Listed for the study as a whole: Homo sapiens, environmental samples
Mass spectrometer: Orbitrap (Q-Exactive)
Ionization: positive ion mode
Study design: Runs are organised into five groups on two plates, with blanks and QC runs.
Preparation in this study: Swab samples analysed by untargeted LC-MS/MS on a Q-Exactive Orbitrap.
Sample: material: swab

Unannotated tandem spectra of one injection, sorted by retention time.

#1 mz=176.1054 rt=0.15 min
82.0532 (41), 88.0229 (26), 94.0537 (23), 95.0618 (24), 108.0694 (17), 121.1026 (12), 134.0712 (51), 135.0792 (100), 150.0561 (14), 176.1055 (90)

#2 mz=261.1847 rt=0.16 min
115.1269 (14), 116.0542 (30), 132.0434 (15), 149.0252 (100), 159.1184 (17), 205.1251 (59), 217.1248 (16), 222.0442 (13)

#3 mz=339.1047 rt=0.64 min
84.0821 (9), 120.0825 (9), 129.1038 (9), 136.0774 (9), 182.0828 (11), 207.1157 (9), 227.9989 (13), 272.1758 (6), 317.0111 (8), 339.1039 (100)

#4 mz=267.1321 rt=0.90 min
170.0447 (6), 183.0130 (3), 203.0257 (3), 207.1018 (3), 209.0816 (3), 222.0759 (21), 223.0792 (2), 224.1250 (3), 250.0706 (15), 267.1315 (100)

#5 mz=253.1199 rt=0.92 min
86.0978 (7), 120.0809 (71), 121.0856 (7), 166.0862 (100), 167.0900 (8), 182.0447 (9), 207.1130 (20), 211.0112 (8), 225.0080 (5), 253.1193 (80)

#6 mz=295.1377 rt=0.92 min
84.0819 (2), 107.0502 (3), 167.0720 (2), 203.0254 (4), 215.0590 (4), 234.1238 (2), 235.1051 (19), 252.1358 (10), 278.1127 (2), 295.1377 (100)

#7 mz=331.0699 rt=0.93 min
149.0594 (7), 159.0328 (7), 185.0119 (25), 203.0224 (100), 204.0258 (9), 221.0330 (48), 222.0363 (4), 331.0697 (23)

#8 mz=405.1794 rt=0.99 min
167.0725 (7), 199.0639 (35), 217.0745 (58), 227.0622 (17), 227.0944 (8), 245.0695 (100), 246.0728 (12), 263.0799 (13), 341.1634 (9), 359.1735 (9)

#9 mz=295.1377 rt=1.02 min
120.0823 (3), 217.0773 (3), 234.1248 (3), 235.1050 (19), 236.1118 (3), 252.1316 (9), 257.0336 (5), 278.1148 (3), 285.0319 (3), 295.1377 (100)

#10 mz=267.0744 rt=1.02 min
95.0505 (13), 99.0456 (11), 125.0976 (16), 143.1088 (17), 194.0836 (10), 215.0394 (10), 222.0759 (100), 248.1314 (10), 250.0706 (66), 267.0759 (52)

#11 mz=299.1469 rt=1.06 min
114.0915 (14), 182.0471 (9), 187.0280 (15), 192.0689 (7), 205.0417 (15), 236.0552 (11), 241.1083 (20), 254.0659 (24), 281.1413 (9), 299.1459 (100)

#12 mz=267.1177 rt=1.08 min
99.0453 (20), 109.0657 (19), 120.0811 (70), 136.0638 (32), 166.0861 (100), 207.1021 (41), 209.0813 (42), 222.0793 (62), 244.8892 (37), 250.0749 (39)

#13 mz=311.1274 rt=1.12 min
84.0821 (4), 84.9602 (14), 86.0978 (5), 188.0596 (9), 193.0625 (10), 198.0466 (13), 216.0543 (100), 217.0576 (10), 234.0647 (22)

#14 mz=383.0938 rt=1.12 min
96.1167 (3), 114.0930 (8), 129.1033 (4), 136.0762 (4), 141.0671 (3), 185.0444 (15), 216.2597 (3), 221.0444 (12), 296.1614 (4), 383.0939 (100)

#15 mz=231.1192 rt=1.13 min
86.0970 (9), 97.0663 (5), 107.0869 (5), 116.0724 (6), 118.0873 (4), 170.0284 (8), 186.0238 (5), 188.0396 (8), 214.0193 (7), 231.1201 (100)

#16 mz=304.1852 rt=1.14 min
86.0978 (32), 100.0770 (32), 101.0722 (20), 127.0876 (12), 132.1033 (30), 145.0990 (100), 173.0919 (77), 233.1520 (18), 244.1565 (10), 277.0624 (10)

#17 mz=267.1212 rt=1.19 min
81.0710 (51), 95.0502 (57), 99.0455 (73), 109.0660 (39), 123.0822 (71), 149.0965 (50), 193.0202 (86), 211.0312 (100), 249.1504 (38), 250.0754 (38)

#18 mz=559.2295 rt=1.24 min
186.0104 (9), 204.0177 (14), 271.0962 (13), 299.0964 (32), 300.0788 (7), 317.1017 (100), 318.1083 (11), 428.1429 (9), 430.1841 (13), 559.2282 (13)

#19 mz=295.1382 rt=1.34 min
86.0978 (4), 111.0819 (4), 151.0405 (6), 177.0886 (35), 234.1211 (15), 235.1086 (13), 237.1211 (6), 252.1315 (13), 278.1140 (2), 295.1378 (100)

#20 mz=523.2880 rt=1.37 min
84.0823 (9), 129.1024 (51), 130.1065 (5), 226.1343 (6), 226.1547 (100), 227.1581 (16), 249.1568 (54), 297.1340 (7), 299.1510 (11), 523.2858 (56)

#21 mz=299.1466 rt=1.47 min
86.0978 (6), 95.0505 (6), 99.0455 (7), 116.0720 (5), 139.0389 (9), 225.1123 (5), 229.1576 (3), 251.1281 (5), 281.1408 (12), 299.1461 (100)

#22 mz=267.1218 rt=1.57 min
84.0813 (9), 99.0455 (10), 101.0611 (6), 109.0662 (7), 113.9650 (7), 123.0821 (7), 206.1189 (6), 209.0789 (11), 251.1035 (21), 267.1256 (100)

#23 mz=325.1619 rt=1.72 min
84.0822 (2), 86.0972 (1), 98.9855 (2), 137.0611 (2), 181.0518 (2), 267.1358 (3), 280.1676 (2), 307.1202 (1), 307.1514 (9), 325.1619 (100)

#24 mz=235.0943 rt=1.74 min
81.0712 (5), 95.0506 (6), 97.0662 (4), 102.0918 (7), 139.0772 (6), 157.0879 (5), 177.0892 (11), 195.0877 (22), 201.1128 (7), 235.0938 (100)

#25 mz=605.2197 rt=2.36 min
86.0978 (1), 167.0729 (1), 189.0523 (1), 249.1115 (1), 397.1258 (2), 443.1758 (1), 444.1808 (1), 445.1820 (2), 590.1981 (1), 605.2198 (100)

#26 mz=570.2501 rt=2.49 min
181.0493 (4), 219.1014 (14), 249.1118 (100), 250.1152 (17)

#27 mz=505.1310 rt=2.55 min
86.0970 (1), 133.1012 (1), 147.0470 (1), 162.0287 (4), 181.0493 (11), 209.1532 (2), 210.1602 (1), 220.0345 (2), 365.0852 (2), 505.1313 (100)

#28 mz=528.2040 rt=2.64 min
181.0494 (100), 182.0528 (11), 199.0599 (8), 325.0915 (8), 343.1022 (6)

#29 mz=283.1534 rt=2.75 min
95.0860 (13), 97.0652 (20), 99.0444 (100), 123.0806 (13), 125.0598 (16), 137.0959 (12), 165.0908 (19), 183.1014 (23), 207.1014 (12), 283.1515 (64)

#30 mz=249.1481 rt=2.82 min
109.0650 (23), 125.0966 (21), 145.1011 (22), 149.0981 (24), 163.1116 (21), 189.1271 (26), 191.1060 (28), 231.1377 (26), 245.0697 (28), 249.1511 (100)
